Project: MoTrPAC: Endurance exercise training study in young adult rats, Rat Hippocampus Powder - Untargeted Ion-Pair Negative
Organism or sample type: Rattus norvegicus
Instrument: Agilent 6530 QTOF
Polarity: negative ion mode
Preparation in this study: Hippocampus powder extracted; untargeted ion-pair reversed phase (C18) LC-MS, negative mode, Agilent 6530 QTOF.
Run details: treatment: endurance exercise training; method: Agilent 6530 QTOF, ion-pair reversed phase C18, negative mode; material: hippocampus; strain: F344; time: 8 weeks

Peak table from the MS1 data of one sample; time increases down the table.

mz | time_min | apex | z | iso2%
550.112 | 7.55 | 2.1e3 | - | -
320.091 | 7.55 | 1.7e3 | - | -
87.009 | 7.55 | 1.4e3 | - | -
602.109 | 7.55 | 1.2e3 | - | -
1015.026 | 7.55 | 1.0e3 | - | -
342.077 | 7.56 | 1.1e3 | - | -
682.971 | 7.56 | 1.0e3 | - | -
490.987 | 7.58 | 1.5e3 | - | -
741.043 | 7.58 | 1.3e3 | - | -
132.924 | 7.58 | 1.3e3 | - | -
119.947 | 7.58 | 1.2e3 | - | -
966.002 | 7.58 | 1.1e3 | - | -
688.984 | 7.58 | 1.0e3 | - | -
497.006 | 7.60 | 1.8e3 | - | -
763.023 | 7.60 | 1.2e3 | - | -
793.028 | 7.60 | 1.1e3 | - | -
415.006 | 7.60 | 1.0e3 | - | -
473.030 | 7.61 | 2.2e3 | - | -
503.042 | 7.61 | 1.4e3 | - | -
511.023 | 7.63 | 2.1e3 | - | -
415.000 | 7.63 | 1.0e3 | - | -
374.991 | 7.63 | 1.0e3 | - | -
116.929 | 7.65 | 4.2e3 | - | -
221.031 | 7.65 | 1.9e3 | - | -
217.003 | 7.65 | 1.5e3 | - | -
498.986 | 7.65 | 1.3e3 | - | -
387.024 | 7.65 | 1.2e3 | - | -
654.990 | 7.65 | 1.0e3 | - | -
422.998 | 7.66 | 2.6e3 | - | -
504.999 | 7.66 | 2.1e3 | - | -
59.015 | 7.66 | 2.0e3 | - | -
214.181 | 7.66 | 2.0e3 | - | -
141.018 | 7.66 | 1.3e3 | - | -
296.184 | 7.66 | 1.2e3 | - | -
115.922 | 7.66 | 1.1e3 | - | -
609.006 | 7.66 | 1.1e3 | - | -
651.038 | 7.68 | 1.1e3 | - | -
130.945 | 7.70 | 4.5e3 | - | -
378.099 | 7.70 | 1.8e3 | - | -
555.032 | 7.70 | 1.5e3 | - | -
587.011 | 7.70 | 1.3e3 | - | -
577.017 | 7.70 | 1.2e3 | - | -
511.229 | 7.70 | 1.2e3 | - | -
494.199 | 7.70 | 1.1e3 | - | -
601.010 | 7.70 | 1.1e3 | - | -
131.946 | 7.70 | 1.1e3 | - | -
325.015 | 7.71 | 4.9e3 | - | -
603.002 | 7.71 | 1.8e3 | - | -
587.002 | 7.71 | 1.3e3 | - | -
629.006 | 7.71 | 1.2e3 | - | -
982.014 | 7.71 | 1.1e3 | - | -
542.981 | 7.71 | 1.1e3 | - | -
660.994 | 7.71 | 1.0e3 | - | -
585.044 | 7.73 | 4.1e3 | - | -
607.026 | 7.73 | 3.0e3 | - | -
438.994 | 7.73 | 3.0e3 | - | -
638.127 | 7.73 | 2.5e3 | 1 | -
527.015 | 7.73 | 2.5e3 | - | -
520.996 | 7.73 | 2.5e3 | - | -
496.194 | 7.73 | 1.5e3 | - | -
454.173 | 7.73 | 1.4e3 | - | -
889.034 | 7.73 | 1.4e3 | - | -
563.062 | 7.73 | 1.3e3 | - | -
303.033 | 7.73 | 1.1e3 | - | -
629.051 | 7.73 | 1.1e3 | - | -
541.035 | 7.75 | 3.9e3 | - | -
489.040 | 7.75 | 3.2e3 | - | -
363.008 | 7.75 | 2.9e3 | - | -
445.012 | 7.75 | 2.4e3 | - | -
867.056 | 7.75 | 1.9e3 | - | -
423.026 | 7.75 | 1.7e3 | - | -
639.004 | 7.75 | 1.5e3 | - | -
516.995 | 7.75 | 1.3e3 | - | -
622.996 | 7.75 | 1.1e3 | - | -
365.985 | 7.75 | 1.0e3 | - | -
563.013 | 7.76 | 2.1e3 | - | -
801.064 | 7.76 | 2.0e3 | - | -
823.045 | 7.76 | 2.0e3 | - | -
168.991 | 7.76 | 1.8e3 | - | -
358.948 | 7.76 | 1.3e3 | - | -
341.024 | 7.76 | 1.1e3 | - | -
570.956 | 7.76 | 1.1e3 | - | -
548.975 | 7.76 | 1.1e3 | - | -
429.020 | 7.78 | 3.8e3 | 1 | -
733.016 | 7.78 | 1.5e3 | - | -
78.960 | 7.78 | 1.1e3 | - | -
451.004 | 7.80 | 3.3e3 | - | -
268.916 | 7.80 | 2.6e3 | - | -
711.032 | 7.81 | 1.4e3 | - | -
96.970 | 7.83 | 1.8e3 | - | -
775.037 | 7.85 | 1.8e3 | - | -
865.068 | 7.85 | 1.5e3 | - | -
1143.038 | 7.86 | 1.9e3 | - | -
627.068 | 7.86 | 1.7e3 | - | -
967.018 | 7.86 | 1.5e3 | - | -
797.020 | 7.86 | 1.3e3 | - | -
946.007 | 7.86 | 1.2e3 | - | -
627.021 | 7.86 | 1.1e3 | - | -
1099.075 | 7.86 | 1.0e3 | - | -
861.026 | 7.88 | 4.6e3 | 1 | -
553.048 | 7.88 | 2.8e3 | - | -
1163.079 | 7.88 | 2.7e3 | 1 | -
405.032 | 7.88 | 2.3e3 | - | -
685.010 | 7.88 | 2.3e3 | - | -
1113.041 | 7.88 | 1.8e3 | - | -
511.038 | 7.88 | 1.8e3 | - | -
471.040 | 7.88 | 1.7e3 | - | -
1121.052 | 7.88 | 1.4e3 | - | -
1135.027 | 7.88 | 1.3e3 | - | -
855.003 | 7.88 | 1.3e3 | - | -
536.990 | 7.88 | 1.1e3 | - | -
1053.001 | 7.88 | 1.0e3 | - | -
422.955 | 7.90 | 4.8e3 | - | -
929.076 | 7.90 | 4.4e3 | 1 | -
691.028 | 7.90 | 4.3e3 | 1 | -
767.021 | 7.90 | 2.6e3 | 1 | -
1100.046 | 7.90 | 2.5e3 | 1 | -
1185.061 | 7.90 | 2.4e3 | - | -
1009.047 | 7.90 | 1.9e3 | - | -
599.985 | 7.90 | 1.9e3 | - | -
690.016 | 7.90 | 1.5e3 | - | -
745.032 | 7.90 | 1.3e3 | - | -
769.991 | 7.90 | 1.3e3 | - | -
483.000 | 7.90 | 1.2e3 | - | -
945.041 | 7.90 | 1.2e3 | - | -
420.998 | 7.91 | 4.8e3 | 1 | -
951.059 | 7.91 | 4.1e3 | 1 | -
754.025 | 7.91 | 4.0e3 | - | -
429.989 | 7.91 | 2.7e3 | 1 | -
1031.028 | 7.91 | 2.3e3 | - | -
502.999 | 7.91 | 2.2e3 | - | -
481.020 | 7.91 | 1.9e3 | - | -
713.011 | 7.91 | 1.7e3 | - | -
1037.045 | 7.91 | 1.3e3 | - | -
959.002 | 7.91 | 1.3e3 | - | -
706.993 | 7.91 | 1.3e3 | - | -
1116.004 | 7.91 | 1.1e3 | - | -
1091.056 | 7.91 | 1.0e3 | - | -
492.985 | 7.93 | 2.1e3 | - | -
748.004 | 7.93 | 1.6e3 | - | -
423.970 | 7.93 | 1.4e3 | - | -
486.963 | 7.93 | 1.1e3 | - | -
1032.030 | 7.96 | 2.6e3 | 1 | -
1054.011 | 7.96 | 2.4e3 | - | -
1071.051 | 7.98 | 2.8e3 | - | -
1093.035 | 7.98 | 2.7e3 | 1 | -
422.926 | 7.98 | 2.6e3 | - | -
1041.031 | 7.98 | 2.2e3 | - | -
1019.049 | 7.98 | 1.9e3 | - | -
838.979 | 7.98 | 1.3e3 | - | -
1063.013 | 7.98 | 1.1e3 | - | -
717.019 | 8.00 | 4.3e3 | - | -
607.027 | 8.00 | 3.9e3 | 1 | -
622.036 | 8.00 | 3.8e3 | 1 | -
1065.045 | 8.00 | 2.8e3 | - | -
1087.019 | 8.00 | 1.8e3 | - | -
895.043 | 8.00 | 1.4e3 | - | -
801.988 | 8.00 | 1.3e3 | - | -
992.039 | 8.00 | 1.1e3 | - | -
368.996 | 8.00 | 1.1e3 | - | -
1043.060 | 8.01 | 2.8e3 | 1 | -
431.987 | 8.01 | 2.8e3 | - | -
1139.020 | 8.01 | 2.7e3 | - | -
697.042 | 8.01 | 2.6e3 | - | -
1119.044 | 8.01 | 2.3e3 | - | -
1195.997 | 8.01 | 1.6e3 | - | -
1124.011 | 8.01 | 1.5e3 | - | -
903.055 | 8.01 | 1.5e3 | - | -
697.081 | 8.01 | 1.5e3 | - | -
268.896 | 8.01 | 1.4e3 | - | -
847.974 | 8.01 | 1.1e3 | - | -
592.027 | 8.01 | 1.1e3 | - | -
829.993 | 8.01 | 1.1e3 | - | -
769.019 | 8.03 | 3.7e3 | 1 | -
1084.067 | 8.03 | 3.2e3 | - | -
833.010 | 8.03 | 2.6e3 | - | -
461.943 | 8.03 | 2.3e3 | - | -
749.043 | 8.03 | 2.0e3 | - | -
446.933 | 8.03 | 2.0e3 | - | -
728.064 | 8.03 | 1.8e3 | - | -
1076.083 | 8.03 | 1.7e3 | - | -
447.999 | 8.03 | 1.3e3 | - | -
1193.019 | 8.03 | 1.3e3 | - | -
845.004 | 8.03 | 1.3e3 | - | -
818.001 | 8.05 | 2.0e3 | 1 | -
1065.649 | 8.06 | 1.4e3 | - | -
769.073 | 8.08 | 3.8e3 | - | -
910.623 | 8.08 | 2.7e3 | - | -
1119.124 | 8.08 | 2.6e3 | 1 | -
749.094 | 8.08 | 2.2e3 | - | -
348.086 | 8.08 | 2.2e3 | - | -
826.051 | 8.08 | 1.8e3 | - | -
592.073 | 8.08 | 1.8e3 | - | -
1148.100 | 8.08 | 1.7e3 | - | -
867.046 | 8.08 | 1.6e3 | - | -
469.014 | 8.08 | 1.5e3 | - | -
848.039 | 8.08 | 1.5e3 | - | -
1071.125 | 8.08 | 1.3e3 | - | -
1196.077 | 8.08 | 1.2e3 | - | -
754.062 | 8.10 | 2.6e3 | - | -
1154.111 | 8.10 | 1.4e3 | - | -
911.028 | 8.10 | 1.2e3 | - | -
854.050 | 8.10 | 1.1e3 | - | -
1127.117 | 8.10 | 1.1e3 | - | -
817.056 | 8.11 | 4.4e3 | 1 | -
917.047 | 8.13 | 1.8e3 | - | -
902.039 | 8.13 | 1.0e3 | - | -
699.073 | 8.15 | 2.4e3 | - | -
721.055 | 8.15 | 1.5e3 | 1 | -
381.009 | 8.15 | 1.2e3 | - | -
684.062 | 8.15 | 1.0e3 | - | -
532.005 | 8.16 | 1.3e3 | - | -
422.997 | 8.16 | 1.2e3 | - | -
504.998 | 8.20 | 1.7e3 | - | -
463.010 | 8.21 | 1.4e3 | - | -
611.144 | 8.26 | 1.1e3 | - | -
587.002 | 8.26 | 1.1e3 | - | -
59.015 | 8.30 | 1.4e3 | - | -
356.104 | 8.35 | 1.1e3 | - | -
130.944 | 8.36 | 1.9e3 | - | -
434.071 | 8.36 | 1.1e3 | - | -
658.260 | 8.38 | 1.2e3 | - | -
263.022 | 8.41 | 1.0e3 | - | -
1163.106 | 8.48 | 3.1e3 | - | -
535.018 | 8.48 | 2.0e3 | - | -
1035.144 | 8.48 | 1.2e3 | - | -
1100.117 | 8.50 | 4.4e3 | - | -
1096.101 | 8.50 | 4.0e3 | 1 | -
794.060 | 8.50 | 3.8e3 | - | -
432.037 | 8.50 | 3.8e3 | - | -
1081.140 | 8.50 | 3.5e3 | 2 | -
1056.187 | 8.50 | 3.5e3 | 1 | -
889.134 | 8.50 | 3.4e3 | - | -
731.077 | 8.50 | 3.2e3 | - | -
1084.646 | 8.50 | 3.1e3 | - | -
896.618 | 8.50 | 2.9e3 | - | -
670.093 | 8.50 | 2.8e3 | - | -
461.997 | 8.50 | 2.7e3 | - | -
1182.120 | 8.50 | 2.5e3 | - | -
793.046 | 8.50 | 2.3e3 | - | -
1118.083 | 8.50 | 1.7e3 | - | -
65.151 | 8.50 | 1.5e3 | - | -
507.019 | 8.50 | 1.4e3 | - | -
908.109 | 8.50 | 1.3e3 | - | -
607.089 | 8.50 | 1.2e3 | - | -
451.044 | 8.50 | 1.1e3 | - | -
63.454 | 8.51 | 3.1e3 | - | -
1074.157 | 8.51 | 3.1e3 | - | -
319.038 | 8.51 | 2.7e3 | - | -
78.961 | 8.51 | 2.7e3 | - | -
666.101 | 8.51 | 2.4e3 | - | -
63.293 | 8.51 | 2.1e3 | - | -
576.075 | 8.51 | 2.1e3 | - | -
81.932 | 8.51 | 2.0e3 | - | -
62.386 | 8.51 | 2.0e3 | - | -
62.226 | 8.51 | 1.9e3 | - | -
1071.152 | 8.51 | 1.9e3 | - | -
749.040 | 8.51 | 1.8e3 | - | -
61.539 | 8.51 | 1.8e3 | - | -
81.754 | 8.51 | 1.6e3 | - | -
897.119 | 8.51 | 1.6e3 | - | -
125.728 | 8.51 | 1.4e3 | - | -
537.081 | 8.51 | 1.4e3 | - | -
61.273 | 8.51 | 1.4e3 | - | -
1077.183 | 8.51 | 1.3e3 | - | -
426.022 | 8.51 | 1.1e3 | - | -
798.105 | 8.51 | 1.1e3 | - | -
429.062 | 8.53 | 4.2e3 | 1 | -
504.045 | 8.53 | 4.1e3 | - | -
60.011 | 8.53 | 3.7e3 | - | -
61.115 | 8.53 | 3.6e3 | - | -
60.117 | 8.53 | 3.4e3 | - | -
59.854 | 8.53 | 3.1e3 | - | -
61.618 | 8.53 | 3.1e3 | - | -
124.245 | 8.53 | 2.9e3 | - | -
79.210 | 8.53 | 2.5e3 | - | -
89.744 | 8.53 | 2.4e3 | - | -
62.333 | 8.53 | 2.3e3 | - | -
60.065 | 8.53 | 2.2e3 | - | -
102.238 | 8.53 | 2.2e3 | - | -
61.221 | 8.53 | 2.1e3 | - | -
102.174 | 8.53 | 2.1e3 | - | -
80.686 | 8.53 | 1.9e3 | - | -
75.179 | 8.53 | 1.8e3 | - | -
707.137 | 8.53 | 1.8e3 | - | -
96.970 | 8.53 | 1.7e3 | - | -
126.579 | 8.53 | 1.7e3 | - | -
80.447 | 8.53 | 1.7e3 | - | -
91.794 | 8.53 | 1.6e3 | - | -
361.075 | 8.53 | 1.5e3 | - | -
125.942 | 8.53 | 1.5e3 | - | -
61.739 | 8.53 | 1.5e3 | - | -
89.930 | 8.53 | 1.5e3 | - | -
1054.197 | 8.53 | 1.4e3 | - | -
75.263 | 8.53 | 1.3e3 | - | -
125.517 | 8.53 | 1.3e3 | - | -
80.744 | 8.53 | 1.1e3 | - | -
125.571 | 8.53 | 1.1e3 | - | -
62.014 | 8.53 | 1.1e3 | - | -
62.975 | 8.53 | 1.0e3 | - | -
59.880 | 8.55 | 4.5e3 | - | -
368.038 | 8.55 | 3.9e3 | - | -
59.803 | 8.55 | 3.8e3 | - | -
61.062 | 8.55 | 3.8e3 | - | -
587.148 | 8.55 | 3.8e3 | 1 | -
59.907 | 8.55 | 3.6e3 | - | -
1059.159 | 8.55 | 3.4e3 | 2 | -
60.038 | 8.55 | 3.0e3 | - | -
79.268 | 8.55 | 2.6e3 | - | -
80.625 | 8.55 | 2.5e3 | - | -
100.808 | 8.55 | 2.4e3 | - | -
100.678 | 8.55 | 2.3e3 | - | -
79.150 | 8.55 | 2.2e3 | - | -
61.777 | 8.55 | 2.2e3 | - | -
61.011 | 8.55 | 2.2e3 | - | -
124.458 | 8.55 | 2.1e3 | - | -
79.386 | 8.55 | 2.0e3 | - | -
89.836 | 8.55 | 1.9e3 | - | -
688.484 | 8.55 | 1.8e3 | - | -
1013.162 | 8.55 | 1.7e3 | - | -
100.742 | 8.55 | 1.7e3 | - | -
75.137 | 8.55 | 1.7e3 | - | -
79.443 | 8.55 | 1.7e3 | - | -
89.651 | 8.55 | 1.7e3 | - | -
443.986 | 8.55 | 1.6e3 | - | -
60.906 | 8.55 | 1.4e3 | - | -
102.303 | 8.55 | 1.4e3 | - | -
127.364 | 8.55 | 1.3e3 | - | -
51.300 | 8.55 | 1.0e3 | - | -
61.697 | 8.56 | 2.9e3 | - | -
61.168 | 8.56 | 2.8e3 | - | -
1063.668 | 8.56 | 2.3e3 | - | -
62.281 | 8.56 | 2.2e3 | - | -
79.328 | 8.56 | 2.2e3 | - | -
61.856 | 8.56 | 2.1e3 | - | -
792.091 | 8.56 | 2.0e3 | - | -
60.746 | 8.56 | 1.9e3 | - | -
81.872 | 8.56 | 1.8e3 | - | -
80.508 | 8.56 | 1.8e3 | - | -
63.616 | 8.56 | 1.6e3 | - | -
100.873 | 8.56 | 1.6e3 | - | -
100.615 | 8.56 | 1.5e3 | - | -
81.990 | 8.56 | 1.4e3 | - | -
103.546 | 8.56 | 1.3e3 | - | -
100.935 | 8.56 | 1.2e3 | - | -
52.854 | 8.56 | 1.2e3 | - | -
107.433 | 8.56 | 1.0e3 | - | -
76.130 | 8.56 | 1.0e3 | - | -
1160.139 | 8.58 | 3.4e3 | 1 | -
885.625 | 8.58 | 2.4e3 | 2 | -
63.401 | 8.58 | 2.3e3 | - | -
1074.657 | 8.58 | 1.9e3 | - | -
103.675 | 8.58 | 1.8e3 | - | -
91.700 | 8.58 | 1.7e3 | - | -
63.349 | 8.58 | 1.3e3 | - | -
52.928 | 8.58 | 1.2e3 | - | -
809.061 | 8.58 | 1.2e3 | - | -
458.069 | 8.58 | 1.2e3 | - | -
64.261 | 8.58 | 1.2e3 | - | -
65.558 | 8.58 | 1.1e3 | - | -
56.246 | 8.58 | 1.1e3 | - | -
63.024 | 8.58 | 1.1e3 | - | -
813.074 | 8.60 | 4.9e3 | 1 | -
899.625 | 8.60 | 4.2e3 | 2 | -
1070.149 | 8.60 | 3.6e3 | 2 | -
64.584 | 8.60 | 1.6e3 | - | -
83.253 | 8.60 | 1.6e3 | - | -
466.013 | 8.60 | 1.4e3 | - | -
54.501 | 8.60 | 1.3e3 | - | -
67.033 | 8.60 | 1.2e3 | - | -
472.087 | 8.60 | 1.2e3 | - | -
1079.138 | 8.61 | 4.2e3 | 1 | -
606.085 | 8.61 | 3.7e3 | - | -
526.029 | 8.61 | 3.3e3 | - | -
1092.132 | 8.61 | 2.1e3 | - | -
819.085 | 8.61 | 1.9e3 | 1 | -
558.065 | 8.61 | 1.8e3 | - | -
511.065 | 8.61 | 1.4e3 | - | -
1092.632 | 8.61 | 1.3e3 | - | -
1183.123 | 8.61 | 1.3e3 | - | -
939.102 | 8.61 | 1.2e3 | - | -
709.119 | 8.63 | 4.2e3 | - | -
1163.106 | 8.63 | 3.2e3 | 1 | -
1106.127 | 8.63 | 2.7e3 | 1 | -
816.046 | 8.63 | 2.4e3 | - | -
797.102 | 8.63 | 2.4e3 | - | -
453.017 | 8.63 | 2.2e3 | - | -
835.059 | 8.63 | 2.1e3 | - | -
795.063 | 8.63 | 1.8e3 | - | -
445.033 | 8.63 | 1.5e3 | - | -
1057.178 | 8.63 | 1.2e3 | - | -
853.219 | 8.63 | 1.2e3 | - | -
513.037 | 8.65 | 3.7e3 | - | -
535.019 | 8.65 | 2.6e3 | - | -
1101.118 | 8.65 | 2.1e3 | - | -
608.029 | 8.65 | 2.0e3 | - | -
529.004 | 8.65 | 1.9e3 | - | -
1185.095 | 8.65 | 1.7e3 | 1 | -
915.110 | 8.65 | 1.7e3 | - | -
822.059 | 8.65 | 1.7e3 | - | -
